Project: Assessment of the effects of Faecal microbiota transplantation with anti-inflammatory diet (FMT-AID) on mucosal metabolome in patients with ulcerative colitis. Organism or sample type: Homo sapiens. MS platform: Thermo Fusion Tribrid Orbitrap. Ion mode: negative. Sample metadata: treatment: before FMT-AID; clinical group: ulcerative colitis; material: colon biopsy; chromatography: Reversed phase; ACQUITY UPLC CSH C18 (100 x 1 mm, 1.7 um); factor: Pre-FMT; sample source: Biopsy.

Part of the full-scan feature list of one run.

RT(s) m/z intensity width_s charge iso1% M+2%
500 218.964 7.7e3 11 - - -
500 215.129 7.7e3 44 - - -
502 591.319 5.5e4 9 1 36 -
502 197.082 2.9e4 12 - - -
502 231.124 2.3e4 21 - - -
502 150.002 2.3e4 11 - - -
502 190.087 1.4e4 18 - - -
502 153.092 1.1e4 7 - - -
502 367.013 9.3e3 55 - - -
504 322.115 3.2e4 221 - - -
504 515.218 2.9e4 7 - - -
504 125.097 2.8e4 7 - - -
504 400.191 1.5e4 7 - - -
504 345.055 1.4e4 7 - - -
504 431.229 1.3e4 9 - - -
504 418.980 1.2e4 7 - - -
504 337.123 1.1e4 7 - - -
504 249.080 9.5e3 59 - - -
504 205.087 9.4e3 37 - - -
504 286.970 7.0e3 20 - - -
506 202.997 5.5e4 103 - - -
506 277.067 4.5e4 7 - - -
506 91.006 3.6e4 11 - - -
506 271.050 3.6e4 7 - - -
506 243.124 2.6e4 11 - - -
506 237.113 2.1e4 9 - - -
506 266.018 1.6e4 93 - - -
506 428.175 1.1e4 53 - - -
506 181.087 8.4e3 18 - - -
506 188.035 7.8e3 20 - - -
506 200.056 6.9e3 20 - - -
506 174.952 6.6e3 18 - - -
507 171.103 8.4e4 9 - - -
507 213.074 2.9e4 11 - - -
507 255.114 1.0e4 23 - - -
507 259.010 1.0e4 27 - - -
509 381.107 5.8e4 9 - - -
509 91.013 3.9e4 16 - - -
509 317.151 3.4e4 25 - - -
509 211.098 3.2e4 14 - - -
